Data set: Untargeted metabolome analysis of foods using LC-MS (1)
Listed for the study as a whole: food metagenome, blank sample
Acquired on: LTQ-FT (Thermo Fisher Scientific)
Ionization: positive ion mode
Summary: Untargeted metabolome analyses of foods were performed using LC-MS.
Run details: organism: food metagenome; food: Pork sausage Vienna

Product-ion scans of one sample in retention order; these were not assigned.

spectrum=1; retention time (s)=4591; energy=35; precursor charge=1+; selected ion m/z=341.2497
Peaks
121.071 (2)
161.053 (2)
182.974 (1)
190.835 (1)
194.852 (1)
211.016 (1)
230.987 (1)
245.306 (1)
247.150 (6)
249.158 (1)
281.146 (5)
282.256 (1)
295.258 (1)
299.131 (1)
305.352 (4)
309.154 (5)
313.154 (8)
323.308 (100)
//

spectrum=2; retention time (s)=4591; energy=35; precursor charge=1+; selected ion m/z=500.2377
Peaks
162.152 (6)
259.845 (6)
267.250 (6)
278.029 (5)
287.007 (6)
295.296 (4)
308.375 (5)
309.188 (5)
327.673 (10)
351.269 (24)
359.156 (29)
369.420 (7)
374.258 (4)
386.299 (34)
387.235 (60)
404.235 (6)
410.944 (14)
418.344 (4)
418.986 (4)
422.386 (7)
427.310 (5)
436.143 (9)
437.395 (11)
440.217 (32)
441.286 (12)
451.345 (5)
457.372 (16)
464.210 (13)
469.732 (18)
472.186 (11)
477.728 (7)
481.674 (19)
482.302 (100)
483.352 (11)
486.138 (14)
498.494 (4)
//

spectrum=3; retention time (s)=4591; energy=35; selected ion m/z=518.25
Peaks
184.151 (3)
205.118 (5)
215.205 (7)
227.175 (4)
306.805 (36)
315.069 (4)
327.252 (4)
333.291 (9)
337.114 (14)
338.308 (3)
339.713 (4)
352.324 (4)
355.996 (3)
358.655 (5)
367.083 (3)
368.728 (6)
379.402 (15)
404.979 (6)
418.030 (2)
419.794 (2)
426.361 (6)
427.072 (2)
434.209 (8)
437.478 (2)
459.539 (2)
473.037 (14)
477.107 (5)
482.290 (9)
483.160 (10)
486.399 (2)
493.522 (12)
496.526 (2)
498.749 (2)
499.999 (100)
501.131 (10)
508.351 (9)
//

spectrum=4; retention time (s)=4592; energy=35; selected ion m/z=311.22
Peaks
138.936 (2)
143.066 (1)
170.901 (1)
175.077 (2)
197.155 (4)
201.171 (2)
209.145 (2)
211.079 (2)
217.083 (2)
229.095 (1)
233.265 (1)
247.203 (1)
251.148 (3)
253.039 (5)
260.117 (1)
269.235 (4)
270.206 (1)
275.336 (16)
279.174 (3)
283.236 (3)
293.222 (100)
296.159 (3)
//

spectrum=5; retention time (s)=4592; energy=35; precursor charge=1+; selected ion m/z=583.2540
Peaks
236.993 (3)
270.243 (11)
278.158 (3)
283.049 (19)
298.051 (8)
303.184 (4)
330.266 (3)
343.230 (73)
353.333 (8)
358.344 (3)
374.278 (7)
402.279 (43)
408.923 (11)
416.256 (13)
452.242 (4)
453.201 (7)
470.241 (7)
491.359 (10)
496.450 (3)
497.113 (5)
506.374 (4)
510.462 (34)
520.466 (3)
521.613 (18)
522.441 (26)
523.342 (4)
524.367 (3)
539.763 (16)
540.662 (5)
547.485 (11)
550.718 (16)
555.640 (7)
565.428 (100)
566.508 (39)
568.285 (74)
569.666 (5)
//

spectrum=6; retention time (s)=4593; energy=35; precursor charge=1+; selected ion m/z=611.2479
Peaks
265.246 (1)
281.279 (1)
285.230 (1)
295.152 (1)
299.223 (24)
304.302 (4)
306.211 (1)
308.257 (3)
313.210 (7)
325.229 (7)
386.341 (4)
402.389 (1)
430.309 (27)
431.369 (3)
442.289 (1)
450.407 (5)
458.016 (3)
476.335 (100)
494.412 (2)
538.431 (2)
539.422 (4)
540.397 (1)
549.395 (6)
550.413 (1)
551.498 (2)
567.373 (9)
568.340 (3)
569.507 (1)
583.340 (10)
584.370 (3)
592.687 (2)
593.405 (14)
594.435 (5)
595.656 (3)
596.285 (7)
597.328 (2)
//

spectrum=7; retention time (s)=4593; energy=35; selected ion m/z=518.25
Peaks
194.026 (3)
281.247 (3)
300.145 (13)
307.055 (14)
323.214 (5)
336.065 (11)
402.421 (32)
405.065 (15)
426.975 (4)
442.427 (2)
444.995 (5)
469.344 (6)
476.554 (15)
490.666 (15)
499.783 (100)
500.412 (47)
509.393 (33)
//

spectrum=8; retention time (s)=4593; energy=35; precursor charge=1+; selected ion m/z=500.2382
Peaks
159.020 (7)
217.210 (22)
233.038 (7)
261.056 (7)
297.323 (7)
313.368 (6)
316.856 (8)
327.974 (13)
339.397 (5)
359.351 (89)
371.250 (8)
376.376 (8)
384.396 (10)
386.344 (68)
387.285 (40)
411.158 (9)
415.279 (22)
418.960 (11)
422.329 (7)
426.411 (24)
440.666 (59)
446.491 (9)
450.415 (10)
454.201 (21)
455.383 (6)
458.277 (24)
463.958 (8)
464.982 (5)
468.187 (20)
469.221 (32)
471.377 (5)
472.423 (19)
477.038 (7)
482.458 (100)
483.655 (11)
495.096 (8)
//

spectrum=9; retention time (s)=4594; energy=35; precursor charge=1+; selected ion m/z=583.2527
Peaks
265.096 (4)
269.302 (3)
283.252 (4)
297.184 (23)
343.255 (49)
344.218 (9)
352.250 (4)
384.322 (5)
387.305 (5)
402.167 (65)
403.280 (7)
416.407 (4)
417.498 (4)
430.358 (6)
446.342 (4)
470.448 (8)
483.559 (3)
509.345 (6)
510.359 (5)
511.450 (6)
516.860 (3)
521.337 (5)
523.332 (7)
539.383 (10)
541.371 (5)
547.302 (7)
548.456 (12)
551.899 (8)
553.364 (6)
554.511 (12)
555.364 (6)
565.384 (100)
566.389 (25)
567.680 (11)
568.405 (64)
569.309 (26)
//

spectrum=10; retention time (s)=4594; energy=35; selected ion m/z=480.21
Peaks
287.292 (2)
299.168 (100)
312.844 (2)
419.987 (3)
448.158 (2)
451.387 (1)
452.267 (3)
461.328 (1)
462.198 (4)
463.052 (2)
465.315 (2)
//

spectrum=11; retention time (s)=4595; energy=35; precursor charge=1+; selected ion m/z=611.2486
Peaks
295.304 (1)
299.170 (37)
304.127 (5)
308.224 (4)
313.328 (12)
325.263 (9)
334.416 (1)
342.128 (1)
384.232 (1)
386.313 (6)
415.299 (1)
417.512 (1)
430.254 (33)
431.205 (5)
445.197 (1)
446.105 (1)
450.334 (5)
458.259 (2)
476.251 (100)
494.309 (3)
538.248 (2)
539.404 (5)
549.443 (5)
550.484 (2)
552.549 (1)
553.677 (1)
565.338 (2)
567.380 (10)
568.271 (2)
583.351 (15)
584.293 (2)
593.366 (18)
594.407 (7)
596.294 (11)
597.254 (2)
//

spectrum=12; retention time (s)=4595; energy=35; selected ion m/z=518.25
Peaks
192.804 (2)
194.153 (4)
195.058 (6)
211.087 (4)
305.725 (2)
307.049 (47)
337.164 (5)
344.853 (4)
346.124 (1)
350.261 (2)
375.196 (3)
376.235 (3)
381.356 (7)
390.315 (4)
394.258 (3)
396.381 (3)
401.326 (5)
405.044 (7)
408.369 (7)
416.204 (5)
417.469 (2)
423.175 (2)
467.531 (4)
469.930 (3)
471.512 (2)
476.257 (10)
477.458 (2)
482.186 (2)
486.341 (3)
488.598 (2)
490.591 (7)
499.944 (100)
501.250 (3)
503.476 (3)
508.661 (11)
512.405 (2)
//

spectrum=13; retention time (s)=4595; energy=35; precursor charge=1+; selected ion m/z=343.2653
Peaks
229.072 (1)
307.272 (2)
325.263 (100)
//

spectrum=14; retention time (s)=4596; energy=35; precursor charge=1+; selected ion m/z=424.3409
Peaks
135.161 (27)
147.094 (22)
160.944 (34)
164.968 (22)
167.067 (18)
175.077 (20)
179.087 (21)
196.926 (15)
219.137 (19)
239.138 (11)
241.221 (12)
245.277 (100)
269.259 (42)
271.097 (16)
281.129 (17)
295.044 (12)
297.316 (20)
300.125 (11)
309.226 (15)
311.071 (12)
325.290 (12)
326.331 (27)
359.091 (20)
362.717 (25)
364.274 (22)
365.255 (24)
375.312 (20)
378.121 (19)
380.392 (12)
381.346 (42)
383.388 (18)
388.444 (17)
393.293 (10)
405.913 (57)
406.986 (91)
409.326 (17)
//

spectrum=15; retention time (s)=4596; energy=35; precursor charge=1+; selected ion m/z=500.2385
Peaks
163.143 (16)
255.795 (4)
292.060 (3)
296.302 (2)
297.086 (5)
309.138 (11)
313.985 (12)
332.369 (8)
351.380 (9)
359.138 (81)
367.355 (3)
369.277 (7)
370.418 (3)
380.728 (14)
387.252 (96)
413.303 (5)
421.084 (15)
425.123 (16)
430.482 (10)
433.194 (4)
434.690 (5)
440.232 (17)
441.279 (15)
451.296 (4)
453.731 (18)
459.034 (2)
464.525 (10)
465.515 (16)
467.541 (6)
469.060 (34)
480.465 (9)
482.294 (100)
483.337 (27)
484.099 (6)
//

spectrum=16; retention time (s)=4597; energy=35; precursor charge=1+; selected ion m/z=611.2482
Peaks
265.305 (1)
277.191 (1)
281.050 (1)
299.208 (46)
304.208 (4)
308.165 (5)
313.123 (11)
325.258 (11)
384.224 (1)
386.358 (5)
404.419 (1)
430.273 (37)
431.427 (5)
442.359 (1)
446.352 (2)
449.809 (1)
450.432 (4)
458.179 (1)
476.252 (100)
494.174 (4)
537.321 (2)
538.226 (2)
539.385 (7)
540.448 (2)
549.553 (6)
565.517 (3)
567.348 (10)
568.446 (2)
583.316 (14)
584.505 (3)
592.496 (2)
593.326 (19)
594.379 (5)
595.789 (2)
596.447 (7)
597.388 (1)
//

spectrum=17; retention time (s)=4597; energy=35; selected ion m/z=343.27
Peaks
247.201 (1)
307.355 (4)
325.248 (100)
//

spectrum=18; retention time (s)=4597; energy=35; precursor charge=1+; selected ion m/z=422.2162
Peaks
133.157 (20)
138.083 (14)
158.147 (11)
160.207 (12)
259.252 (21)
265.132 (29)
283.010 (32)
284.995 (38)
296.047 (32)
299.037 (19)
320.381 (12)
337.287 (59)
344.879 (9)
354.920 (32)
357.062 (11)
358.248 (54)
363.104 (15)
369.144 (45)
372.043 (15)
373.011 (32)
375.368 (20)
376.291 (11)
377.390 (99)
379.191 (30)
380.396 (12)
381.300 (21)
387.287 (20)
389.353 (11)
390.119 (39)
391.221 (69)
394.293 (16)
403.210 (25)
404.233 (100)
405.217 (63)
408.445 (17)
413.399 (29)
//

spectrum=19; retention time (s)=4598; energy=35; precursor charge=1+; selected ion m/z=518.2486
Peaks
171.210 (4)
183.842 (6)
185.999 (2)
194.136 (5)
272.056 (2)
281.075 (4)
306.885 (18)
307.865 (16)
322.220 (5)
324.019 (3)
325.343 (5)
327.127 (4)
358.422 (8)
369.814 (3)
370.782 (2)
380.148 (4)
389.224 (14)
399.393 (2)
408.015 (3)
412.173 (4)
420.085 (2)
459.498 (4)
460.250 (2)
467.085 (5)
473.466 (2)
475.480 (3)
476.121 (4)
476.969 (2)
484.107 (3)
487.243 (2)
488.009 (3)
491.438 (9)
492.257 (3)
500.517 (36)
501.283 (100)
504.202 (3)
//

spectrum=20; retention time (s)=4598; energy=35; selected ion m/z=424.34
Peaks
147.155 (11)
154.848 (7)
156.911 (10)
161.090 (12)
165.195 (8)
178.910 (13)
181.130 (13)
189.167 (16)
193.169 (7)
195.082 (9)
227.024 (22)
239.273 (10)
241.275 (11)
242.048 (17)
245.295 (77)
247.305 (8)
256.117 (14)
263.302 (70)
267.279 (11)
269.148 (15)
273.204 (12)
281.229 (12)
296.746 (13)
335.983 (12)
374.806 (7)
377.852 (10)
383.071 (10)
388.348 (21)
388.976 (9)
393.132 (34)
394.989 (21)
406.296 (100)
407.212 (10)
409.121 (31)
410.167 (28)
415.091 (37)
//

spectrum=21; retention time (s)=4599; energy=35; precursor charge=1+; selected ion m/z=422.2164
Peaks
129.134 (7)
180.905 (6)
209.047 (6)
242.263 (16)
261.325 (6)
285.180 (24)
286.164 (9)
306.258 (6)
313.021 (10)
316.365 (7)
326.936 (17)
328.324 (8)
333.328 (8)
337.298 (100)
351.280 (5)
358.228 (14)
359.244 (12)
360.410 (9)
362.035 (13)
364.066 (17)
364.925 (7)
372.809 (38)
377.233 (28)
380.350 (51)
387.022 (17)
390.076 (81)
391.179 (45)
393.851 (41)
394.842 (11)
404.298 (95)
405.130 (31)
405.815 (12)
406.796 (6)
407.409 (18)
408.216 (10)
413.274 (15)
//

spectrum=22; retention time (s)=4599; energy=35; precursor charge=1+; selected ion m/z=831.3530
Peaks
299.051 (3)
315.122 (4)
324.863 (2)
338.169 (3)
374.730 (1)
427.318 (100)
428.059 (8)
571.318 (3)
573.433 (6)
577.374 (1)
581.591 (1)
592.244 (3)
600.489 (3)
618.307 (8)
649.291 (8)
678.848 (3)
682.573 (8)
688.149 (2)
718.813 (1)
733.616 (2)
795.509 (4)
797.763 (3)
803.218 (2)
805.565 (1)
813.005 (11)
813.752 (3)
//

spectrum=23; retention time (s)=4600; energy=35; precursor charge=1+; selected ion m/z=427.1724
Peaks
155.100 (4)
175.882 (5)
185.104 (11)
188.222 (13)
202.152 (8)
202.909 (8)
204.141 (5)
205.191 (18)
212.997 (2)
216.175 (100)
217.147 (16)
233.202 (40)
237.100 (7)
265.029 (2)
315.292 (4)
329.303 (13)
330.341 (2)
339.307 (12)
352.844 (3)
356.207 (15)
370.397 (15)
379.098 (8)
385.812 (3)
396.083 (7)
397.416 (20)
399.182 (16)
409.361 (40)
//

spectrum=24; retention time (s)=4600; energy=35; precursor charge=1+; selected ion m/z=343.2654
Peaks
189.006 (1)
307.322 (3)
325.264 (100)
328.775 (1)
//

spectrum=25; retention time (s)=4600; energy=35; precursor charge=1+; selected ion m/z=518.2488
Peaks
191.165 (2)
192.168 (4)
195.067 (4)
199.215 (3)
201.938 (3)
249.929 (2)
271.183 (3)
298.141 (2)
306.841 (23)
307.966 (12)
329.368 (2)
331.176 (1)
364.277 (2)
379.392 (3)
385.158 (2)
388.278 (9)
405.901 (4)
415.469 (5)
443.266 (5)
445.256 (3)
446.164 (4)
455.392 (2)
457.496 (1)
459.255 (2)
460.471 (3)
477.354 (2)
478.481 (6)
487.251 (6)
490.246 (4)
490.965 (11)
492.230 (6)
501.166 (100)
502.716 (5)
504.285 (2)
510.227 (6)
//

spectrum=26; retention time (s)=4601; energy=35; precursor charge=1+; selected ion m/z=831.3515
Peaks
427.289 (100)
473.422 (2)
530.174 (4)
582.346 (3)
589.497 (7)
590.595 (3)
591.935 (4)
650.785 (7)
696.423 (4)
708.709 (2)
801.418 (1)
804.125 (10)
813.328 (4)
//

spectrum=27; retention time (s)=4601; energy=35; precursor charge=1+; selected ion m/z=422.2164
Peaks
135.036 (6)
156.999 (21)
167.992 (9)
184.892 (17)
193.230 (7)
205.114 (5)
234.223 (21)
239.159 (8)
255.105 (6)
265.235 (13)
267.001 (6)
268.199 (9)
286.147 (6)
288.191 (6)
313.047 (6)
325.189 (6)
333.215 (13)
344.358 (8)
348.308 (5)
355.082 (7)
362.195 (7)
363.039 (7)
368.750 (6)
373.154 (27)
377.225 (24)
380.203 (10)
386.998 (6)
390.333 (14)
391.191 (7)
392.405 (16)
394.436 (7)
404.281 (100)
405.199 (37)
407.328 (20)
408.318 (7)
412.815 (9)
//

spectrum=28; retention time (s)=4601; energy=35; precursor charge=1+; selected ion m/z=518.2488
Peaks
167.011 (2)
195.123 (10)
201.254 (5)
253.116 (3)
306.898 (6)
307.801 (19)
332.101 (3)
335.418 (3)
339.101 (2)
357.079 (3)
365.258 (2)
381.425 (3)
388.225 (9)
404.991 (2)
406.341 (6)
417.381 (6)
425.513 (3)
427.996 (5)
437.087 (5)
444.217 (2)
447.498 (2)
455.124 (2)
459.149 (5)
461.997 (3)
466.969 (3)
469.689 (3)
473.398 (4)
477.253 (4)
483.245 (4)
487.278 (10)
489.827 (2)
500.904 (100)
501.874 (2)
503.379 (5)
505.378 (8)
510.406 (2)
//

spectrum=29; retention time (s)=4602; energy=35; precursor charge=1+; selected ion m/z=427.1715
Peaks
171.017 (5)
176.087 (19)
201.143 (5)
202.128 (5)
203.115 (20)
204.958 (7)
216.099 (100)
217.165 (20)
233.049 (17)
234.196 (2)
249.133 (2)
256.305 (3)
268.992 (2)
273.054 (7)
279.152 (4)
296.900 (3)
299.315 (3)
315.184 (7)
319.759 (4)
320.721 (3)
362.310 (3)
367.381 (3)
379.250 (19)
383.236 (2)
385.290 (10)
386.213 (4)
390.094 (3)
391.235 (4)
395.365 (11)
396.047 (6)
397.218 (22)
399.302 (6)
408.465 (16)
409.324 (5)
410.404 (3)
412.199 (8)
//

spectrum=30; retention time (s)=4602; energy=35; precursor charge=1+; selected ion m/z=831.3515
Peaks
296.853 (2)
397.088 (12)
427.251 (100)
428.226 (39)
516.487 (29)
535.826 (3)
558.718 (3)
561.914 (20)
571.456 (6)
672.379 (15)
695.462 (5)
727.289 (28)
767.542 (3)
769.021 (31)
771.308 (30)
805.186 (17)
814.084 (40)
815.417 (11)
817.308 (35)
//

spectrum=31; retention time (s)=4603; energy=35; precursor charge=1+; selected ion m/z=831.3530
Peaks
393.400 (5)
427.316 (100)
428.295 (6)
433.342 (6)
467.481 (2)
468.989 (4)
544.487 (3)
570.305 (6)
591.704 (3)
652.143 (4)
655.585 (2)
675.344 (7)
681.685 (1)
709.527 (8)
717.384 (3)
746.259 (3)
771.784 (7)
772.533 (12)
795.309 (3)
812.467 (15)
813.589 (9)
//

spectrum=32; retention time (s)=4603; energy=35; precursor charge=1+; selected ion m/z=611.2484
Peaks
299.137 (69)
300.248 (15)
304.178 (6)
308.248 (5)
313.227 (20)
314.353 (6)
325.135 (18)
326.198 (4)
386.294 (7)
387.454 (2)
402.329 (3)
404.427 (2)
430.298 (43)
431.343 (8)
450.365 (4)
451.355 (4)
476.278 (100)
477.398 (45)
494.159 (3)
538.102 (4)
539.359 (5)
540.397 (2)
549.489 (7)
550.424 (3)
551.468 (3)
552.430 (3)
565.471 (3)
567.340 (17)
568.528 (7)
583.378 (22)
584.429 (8)
593.361 (22)
594.349 (17)
595.319 (4)
596.297 (9)
597.381 (2)
//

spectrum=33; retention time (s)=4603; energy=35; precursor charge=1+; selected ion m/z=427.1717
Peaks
173.113 (2)
176.027 (16)
177.215 (6)
187.041 (3)
201.072 (8)
203.071 (55)
203.910 (3)
213.031 (8)
215.960 (100)
216.988 (12)
220.159 (2)
233.057 (32)
234.247 (8)
245.307 (5)
259.276 (5)
264.207 (3)
267.268 (4)
324.074 (10)
326.325 (4)
326.975 (7)
349.108 (7)
351.359 (16)
353.337 (6)
358.265 (4)
358.920 (9)
368.967 (4)
379.193 (16)
381.414 (4)
389.952 (7)
391.047 (6)
396.209 (4)
397.081 (10)
408.078 (5)
409.407 (23)
412.134 (5)
414.745 (6)
//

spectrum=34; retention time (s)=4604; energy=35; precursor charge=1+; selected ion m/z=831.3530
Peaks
278.965 (4)
325.332 (9)
417.410 (9)
427.289 (100)
428.181 (79)
428.858 (6)
486.154 (16)
502.068 (8)
519.313 (11)
564.266 (15)
569.463 (9)
577.383 (4)
582.529 (18)
589.462 (7)
611.376 (8)
613.625 (14)
616.251 (10)
623.273 (6)
639.766 (9)
641.205 (11)
646.327 (6)
655.883 (13)
665.494 (7)
666.619 (6)
687.453 (5)
719.159 (11)
719.990 (15)
729.283 (8)
732.409 (3)
741.553 (11)
757.409 (5)
796.491 (12)
800.201 (10)
807.219 (16)
813.961 (53)
815.221 (60)
//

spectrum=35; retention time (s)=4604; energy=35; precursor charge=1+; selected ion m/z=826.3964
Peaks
424.440 (21)
546.146 (100)
584.222 (15)
674.052 (30)
728.708 (38)
769.926 (38)
808.598 (26)
822.340 (23)
//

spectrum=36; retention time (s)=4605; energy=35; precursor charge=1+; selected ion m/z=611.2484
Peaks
299.216 (62)
300.232 (16)
304.270 (5)
305.200 (3)
308.262 (8)
313.196 (19)
314.312 (8)
325.285 (22)
326.149 (4)
386.387 (6)
387.313 (2)
404.284 (3)
430.246 (33)
431.265 (14)
450.223 (3)
451.283 (5)
458.385 (4)
476.294 (100)
477.358 (55)
495.324 (5)
539.360 (5)
540.276 (4)
549.389 (3)
550.325 (3)
551.336 (5)
552.518 (3)
553.518 (3)
567.333 (10)
568.361 (7)
583.472 (28)
584.542 (19)
593.361 (26)
594.372 (16)
595.412 (5)
596.364 (6)
597.270 (2)
//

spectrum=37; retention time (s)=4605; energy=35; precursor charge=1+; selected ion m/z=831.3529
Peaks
264.962 (5)
371.822 (3)
401.174 (2)
427.327 (100)
428.316 (33)
429.453 (5)
473.461 (2)
479.306 (2)
522.099 (3)
544.975 (5)
621.569 (6)
628.417 (1)
719.547 (4)
724.791 (4)
733.308 (1)
747.379 (4)
758.198 (7)
770.204 (2)
771.566 (1)
774.049 (18)
775.942 (13)
778.504 (4)
795.329 (13)
800.797 (3)
812.361 (5)
813.781 (6)
815.264 (22)
//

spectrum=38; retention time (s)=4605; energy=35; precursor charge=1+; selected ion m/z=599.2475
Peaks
273.278 (2)
296.177 (2)
304.147 (23)
305.275 (2)
319.209 (2)
390.356 (4)
417.681 (3)
418.324 (17)
447.251 (2)
448.303 (4)
449.333 (2)
461.522 (2)
462.381 (3)
464.296 (31)
465.325 (20)
475.266 (4)
476.436 (3)
485.484 (2)
499.288 (5)
508.227 (2)
525.298 (2)
527.458 (5)
537.324 (4)
539.437 (3)
553.421 (3)
555.243 (23)
556.345 (3)
563.307 (9)
569.216 (2)
571.321 (100)
572.447 (20)
580.751 (6)
581.367 (63)
582.330 (5)
583.424 (2)
584.402 (13)
//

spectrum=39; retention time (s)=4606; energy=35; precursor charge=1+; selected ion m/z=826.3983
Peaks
430.200 (55)
728.452 (100)
806.845 (87)
813.907 (47)
//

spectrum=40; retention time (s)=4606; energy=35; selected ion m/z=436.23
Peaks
133.005 (2)
137.107 (1)
165.125 (4)
170.109 (1)
193.043 (100)
227.233 (1)
239.033 (3)
242.179 (2)
257.322 (3)
267.068 (1)
275.173 (3)
278.981 (2)
284.350 (2)
323.232 (1)
331.087 (1)
351.397 (2)
386.947 (96)
387.717 (1)
390.282 (4)
391.250 (1)
394.316 (1)
400.278 (4)
404.914 (3)
418.352 (13)
419.298 (4)
421.174 (2)
422.148 (2)
//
